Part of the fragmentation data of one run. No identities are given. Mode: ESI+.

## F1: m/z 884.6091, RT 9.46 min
(264.2694,8)|(884.6097,1000)

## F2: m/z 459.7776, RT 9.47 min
(160.9767,106)|(176.9705,101)|(200.9697,61)|(202.9822,57)|(218.9812,73)|
(220.9755,70)|(252.2705,65)|(264.2692,1000)|(265.2714,193)|(282.2804,137)|
(339.2062,163)|(340.2116,63)|(341.2017,147)|(457.3601,56)

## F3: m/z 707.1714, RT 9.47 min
(281.0492,42)|(299.0674,36)|(355.0679,44)|(356.0717,59)|(357.0695,101)|
(358.0680,33)|(371.1037,30)|(373.1076,28)|(430.0923,26)|(431.0881,27)|
(704.5096,36)|(705.4865,36)|(705.6287,29)|(707.1689,1000)

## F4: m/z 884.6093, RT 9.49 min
(884.6090,1000)

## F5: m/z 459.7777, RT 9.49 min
(85.0297,85)|(97.0294,78)|(176.9691,120)|(178.9666,78)|(184.0279,75)|
(200.9736,71)|(212.0588,86)|(218.9891,93)|(236.9935,103)|(252.2708,77)|
(264.2700,1000)|(265.2720,245)|(282.2832,100)|(339.2066,202)

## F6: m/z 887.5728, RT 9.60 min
(252.2691,22)|(264.2699,228)|(265.2737,42)|(282.2806,32)|(528.5159,35)|
(529.5175,14)|(546.5262,150)|(547.5295,57)|(548.5307,11)|(870.6264,26)|
(871.6389,18)|(884.6092,37)|(885.6088,21)|(887.5723,1000)

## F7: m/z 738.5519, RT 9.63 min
(738.5511,1000)

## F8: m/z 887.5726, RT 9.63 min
(262.2526,9)|(264.2697,22)|(528.5108,9)|(546.5298,15)|(884.6075,12)|
(885.5712,33)|(887.5743,1000)

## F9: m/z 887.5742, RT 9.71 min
(158.9610,11)|(264.2735,15)|(479.3781,11)|(480.3709,17)|(549.5610,14)|
(884.6135,66)|(885.6134,41)|(887.5722,1000)

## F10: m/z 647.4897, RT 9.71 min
(95.0850,30)|(137.0587,34)|(184.0739,92)|(313.2748,38)|(335.2195,115)|
(336.2242,25)|(337.2377,40)|(391.2467,68)|(479.3729,422)|(480.3759,159)|
(481.3844,35)|(507.4371,30)|(533.3828,23)|(647.4871,1000)

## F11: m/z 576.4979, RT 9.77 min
(184.8884,33)|(221.1145,28)|(250.2553,38)|(313.2788,33)|(561.4835,50)|
(573.3962,33)|(573.4974,465)|(574.4479,45)|(574.4988,312)|(576.4980,1000)

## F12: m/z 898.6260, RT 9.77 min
(184.0733,93)|(264.2722,20)|(271.1180,20)|(479.3654,20)|(599.5210,27)|
(895.5933,24)|(898.6263,1000)

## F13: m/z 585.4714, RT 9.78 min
(164.9217,74)|(181.0829,49)|(301.1779,43)|(585.4715,1000)

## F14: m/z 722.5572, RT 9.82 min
(184.0747,14)|(538.5237,7)|(539.5242,19)|(557.5318,6)|(722.5564,1000)

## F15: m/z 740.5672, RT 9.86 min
(149.0462,12)|(221.0854,16)|(225.0419,10)|(239.0986,11)|(281.0505,19)|
(299.0612,38)|(300.0668,10)|(341.0188,11)|(355.0728,12)|(359.0298,23)|
(360.0287,8)|(415.0354,17)|(429.0899,13)|(740.5675,1000)

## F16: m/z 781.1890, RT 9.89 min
(223.0632,41)|(286.0098,28)|(299.0641,24)|(300.0657,40)|(301.0609,40)|
(355.0711,72)|(356.0715,55)|(357.0667,48)|(358.0690,20)|(359.0315,24)|
(361.0280,22)|(429.0910,28)|(431.0941,21)|(781.1897,1000)

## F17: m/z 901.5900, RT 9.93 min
(184.0747,19)|(369.2617,8)|(587.5505,6)|(898.7288,9)|(901.5888,1000)

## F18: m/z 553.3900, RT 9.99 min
(262.2511,31)|(263.1966,33)|(298.3477,35)|(313.1826,533)|(314.1840,79)|
(550.6302,1000)|(551.6339,504)|(553.3914,278)

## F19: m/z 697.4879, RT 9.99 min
(256.2639,145)|(266.2862,144)|(284.2968,383)|(302.3049,115)|(441.2487,35)|
(504.5182,43)|(522.5269,1000)|(540.5392,300)|(694.4932,31)|(695.5115,42)|
(697.4897,190)

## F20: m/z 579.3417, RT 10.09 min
(80.9484,380)|(82.9449,137)|(310.3087,87)|(313.2796,104)|(325.2741,94)|
(327.2332,137)|(355.2880,230)|(377.2654,103)|(521.3828,1000)|(522.3862,360)|
(531.4692,120)|(543.4787,98)|(561.4853,311)|(562.4866,167)

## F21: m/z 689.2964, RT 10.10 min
(127.1119,62)|(327.2547,85)|(349.2366,65)|(355.2864,143)|(356.2904,60)|
(377.2687,135)|(378.2738,30)|(521.3818,1000)|(522.3880,303)|(523.3900,68)|
(550.5218,40)

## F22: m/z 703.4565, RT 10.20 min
(95.0873,9)|(119.0876,9)|(177.0858,9)|(355.0707,20)|(419.1882,9)|
(559.4738,15)|(613.5662,9)|(700.4892,19)|(700.5536,9)|(701.3924,16)|
(701.4276,16)|(701.4874,13)|(701.5543,25)|(703.4559,1000)

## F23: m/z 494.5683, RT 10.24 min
(187.0385,19)|(209.0816,10)|(223.0965,14)|(237.1107,13)|(270.3163,26)|
(271.3199,10)|(492.2968,14)|(494.5680,1000)

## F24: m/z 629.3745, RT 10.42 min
(137.0581,10)|(223.0651,13)|(267.1198,12)|(319.2235,20)|(355.0680,26)|
(375.2484,10)|(571.5126,10)|(585.5358,70)|(586.5378,28)|(626.5907,9)|
(627.4678,11)|(627.5334,25)|(627.5959,9)|(629.3740,1000)

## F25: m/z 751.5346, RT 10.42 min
(127.0386,21)|(339.2894,22)|(469.2794,18)|(495.2976,116)|(496.3006,26)|
(497.3044,64)|(498.3141,31)|(546.4869,42)|(568.5590,30)|(695.5182,21)|
(748.5452,21)|(749.5497,42)|(751.5345,1000)

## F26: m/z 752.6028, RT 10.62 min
(750.1826,5)|(752.6028,1000)

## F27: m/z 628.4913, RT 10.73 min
(560.5029,1000)|(561.5063,383)|(562.5090,93)

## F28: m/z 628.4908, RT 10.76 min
(560.5028,1000)|(561.5086,325)|(562.5099,94)|(585.5331,30)

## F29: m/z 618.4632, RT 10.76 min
(80.9483,154)|(331.9573,102)|(393.9713,87)|(413.9763,130)|(415.9736,99)|
(455.9889,139)|(475.9933,179)|(477.9879,216)|(540.0073,496)|(558.0238,158)|
(560.5023,1000)|(561.5050,517)|(562.5090,97)|(615.5322,85)

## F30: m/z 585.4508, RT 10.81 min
(209.0779,30)|(327.2354,34)|(333.1694,32)|(529.3899,39)|(582.3246,29)|
(582.5120,83)|(583.4745,45)|(583.6262,27)|(585.4507,1000)

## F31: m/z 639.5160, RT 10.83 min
(158.9647,32)|(179.1046,31)|(283.2643,107)|(284.2660,63)|(295.1488,39)|
(311.3017,39)|(495.4331,36)|(575.4602,38)|(636.5244,31)|(636.5799,33)|
(636.6465,32)|(637.3835,46)|(637.5002,36)|(639.5176,1000)

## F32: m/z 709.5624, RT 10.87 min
(123.0439,83)|(216.9250,58)|(397.2083,50)|(639.4984,1000)|(640.5026,412)|
(641.5022,140)|(707.1669,231)|(707.4671,97)|(707.5483,284)|(709.5624,267)

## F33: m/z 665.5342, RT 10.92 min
(237.1131,12)|(311.2908,26)|(313.2784,12)|(527.3959,11)|(533.4476,13)|
(555.4477,13)|(577.5196,37)|(578.5308,19)|(601.4847,11)|(662.5409,13)|
(663.4160,36)|(663.4643,29)|(663.5262,25)|(665.5327,1000)

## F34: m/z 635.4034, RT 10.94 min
(71.0876,77)|(80.9484,281)|(283.2643,100)|(383.3130,134)|(412.3503,86)|
(564.4681,87)|(577.4454,1000)|(578.4515,336)|(632.4857,74)|(632.5642,287)|
(633.1548,129)|(633.4586,148)|(633.5405,169)|(635.4061,79)

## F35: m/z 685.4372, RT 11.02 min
(685.4374,1000)

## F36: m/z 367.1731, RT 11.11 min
(181.0857,317)|(223.0962,531)|(237.1126,1000)|(324.3281,866)|(365.1351,298)|
(365.1920,500)|(367.1710,401)

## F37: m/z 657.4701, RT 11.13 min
(90.9758,66)|(181.0838,61)|(237.1095,59)|(589.4819,1000)|(590.4863,522)|
(591.4858,101)|(654.5330,50)|(655.4336,79)|(655.5093,71)|(655.5872,84)

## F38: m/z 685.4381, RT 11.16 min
(90.9770,15)|(224.0981,16)|(253.1462,24)|(615.4955,428)|(616.5043,162)|
(617.5053,35)|(683.5948,28)|(685.4385,1000)

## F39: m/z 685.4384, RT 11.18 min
(90.9779,52)|(615.4979,1000)|(616.5011,423)|(617.5043,95)|(685.4395,703)

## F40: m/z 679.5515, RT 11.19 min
(90.9784,42)|(111.1176,37)|(377.2299,31)|(607.4088,33)|(615.4988,1000)|
(616.4999,337)|(663.4537,36)|(676.5192,141)|(676.5858,103)|(677.4289,111)|
(677.5294,147)|(677.5857,51)|(679.5513,844)

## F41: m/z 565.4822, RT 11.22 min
(267.2681,69)|(282.2800,78)|(282.3148,57)|(284.2997,50)|(299.3078,63)|
(310.3122,119)|(311.3144,44)|(312.3214,35)|(562.4031,70)|(563.2994,48)|
(563.3761,101)|(563.4655,100)|(565.4818,1000)

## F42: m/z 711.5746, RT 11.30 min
(589.4813,74)|(641.5109,694)|(642.5176,348)|(643.5219,72)|(650.5776,149)|
(708.1612,74)|(709.1616,159)|(709.3668,66)|(709.5984,76)|(711.5782,1000)

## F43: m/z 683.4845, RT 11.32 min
(615.4982,1000)|(616.5003,498)|(617.5087,140)|(681.5645,77)

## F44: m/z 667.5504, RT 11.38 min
(237.1084,21)|(268.2663,22)|(283.2657,44)|(309.2873,18)|(311.2941,94)|
(312.3025,21)|(339.2905,17)|(341.2802,17)|(577.5195,111)|(578.5228,42)|
(603.5038,25)|(665.3023,21)|(665.4514,17)|(667.5502,1000)

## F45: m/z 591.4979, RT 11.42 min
(236.2386,46)|(252.2682,32)|(264.2732,63)|(310.3108,82)|(588.5356,1000)|
(589.2835,30)|(589.4235,104)|(589.5372,600)|(591.4998,333)

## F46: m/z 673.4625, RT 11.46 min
(90.9776,52)|(383.3142,98)|(405.3004,111)|(406.3076,40)|(439.3796,96)|
(461.3602,35)|(603.4966,35)|(605.4784,1000)|(606.4799,446)|(607.4813,69)

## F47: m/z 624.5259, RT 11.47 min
(393.9754,28)|(477.9892,56)|(540.0060,84)|(558.0115,28)|(622.0294,872)|
(624.5273,1000)

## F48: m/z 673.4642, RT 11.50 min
(127.1132,54)|(383.3158,88)|(405.2968,114)|(406.3058,57)|(439.3812,54)|
(461.3611,70)|(541.4517,30)|(603.4827,30)|(605.4767,1000)|(606.4778,387)|
(607.4863,86)|(670.6213,31)|(671.5256,35)|(671.5952,43)

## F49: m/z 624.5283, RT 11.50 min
(393.9662,36)|(475.9912,34)|(477.9911,44)|(540.0051,135)|(622.0299,1000)|
(624.5277,220)

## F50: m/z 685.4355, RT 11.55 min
(681.5594,94)|(682.5547,145)|(683.4405,81)|(683.5046,43)|(683.5587,131)|
(683.6230,77)|(685.4366,1000)

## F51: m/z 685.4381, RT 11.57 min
(123.0405,44)|(181.0856,60)|(223.0944,43)|(237.1131,46)|(297.1311,42)|
(681.5576,149)|(682.5694,476)|(683.5687,151)|(685.4345,1000)

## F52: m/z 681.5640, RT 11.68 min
(617.5132,151)|(618.5162,21)|(678.4169,16)|(678.4501,17)|(679.3691,14)|
(679.4512,18)|(679.5105,14)|(681.5640,1000)

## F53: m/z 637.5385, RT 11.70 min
(283.2626,344)|(284.2685,77)|(311.2976,340)|(312.2997,65)|(634.4673,39)|
(635.1608,32)|(635.3384,55)|(635.4077,55)|(637.5393,1000)

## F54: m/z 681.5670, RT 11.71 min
(237.1065,59)|(323.1476,49)|(617.5115,1000)|(618.5181,166)|(678.4571,47)|
(678.5020,49)|(681.5641,834)

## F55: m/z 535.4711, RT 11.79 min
(193.0792,44)|(256.2685,43)|(264.2643,57)|(281.2969,138)|(282.2795,1000)|
(283.2819,129)|(299.3083,227)|(309.2798,68)|(533.3607,97)|(533.4860,43)|
(535.4708,890)

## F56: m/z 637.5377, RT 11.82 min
(209.0779,18)|(237.1105,25)|(283.2642,119)|(284.2657,31)|(295.1505,19)|
(311.2983,65)|(312.2987,25)|(325.1612,26)|(437.2116,17)|(634.4431,21)|
(634.5699,17)|(635.4418,15)|(637.5381,1000)

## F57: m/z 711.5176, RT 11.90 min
(123.0435,84)|(409.2289,49)|(643.5260,1000)|(644.5303,480)|(645.5337,50)|
(708.1611,77)|(709.1709,121)

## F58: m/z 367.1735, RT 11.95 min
(123.0467,272)|(237.1115,1000)|(251.0852,301)|(265.1367,312)|(324.3204,484)|
(365.1372,283)|(365.1949,437)

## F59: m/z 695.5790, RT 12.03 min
(179.0683,20)|(193.0919,17)|(235.1315,19)|(693.3878,26)|(693.5310,19)|
(695.5796,1000)

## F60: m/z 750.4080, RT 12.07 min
(709.3813,1000)|(710.3843,497)|(711.3809,531)|(712.3838,190)

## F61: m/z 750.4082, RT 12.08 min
(709.3806,1000)|(710.3837,464)|(711.3800,527)|(712.3826,188)|(713.3837,33)

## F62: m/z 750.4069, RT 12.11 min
(709.3807,1000)|(710.3837,499)|(711.3802,532)|(712.3831,192)|(713.3848,30)

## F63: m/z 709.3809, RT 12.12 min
(216.9216,23)|(226.9483,27)|(243.9435,13)|(693.3546,34)|(694.3538,25)|
(695.3583,19)|(696.3560,16)|(706.3866,21)|(706.4439,35)|(707.1699,32)|
(707.4096,17)|(709.3796,1000)

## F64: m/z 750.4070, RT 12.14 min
(709.3802,1000)|(710.3840,482)|(711.3803,543)|(712.3823,187)|(713.3842,32)

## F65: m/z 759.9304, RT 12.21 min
(138.0546,550)|(167.0348,180)|(168.0656,495)|(186.0748,177)|(197.0424,136)|
(204.0861,483)|(252.2656,103)|(264.2692,1000)|(274.0921,594)|(282.2791,97)|
(366.1401,339)|(502.4945,99)|(520.5099,243)|(521.5151,128)

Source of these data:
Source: Homo sapiens
Acquired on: maXis
Preparation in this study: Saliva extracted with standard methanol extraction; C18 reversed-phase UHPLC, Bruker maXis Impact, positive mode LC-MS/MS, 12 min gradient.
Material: saliva
Time: time point 5
Extract: methanol
Title: SEED - Saliva Metabolomics
Tags: SEED, Saliva
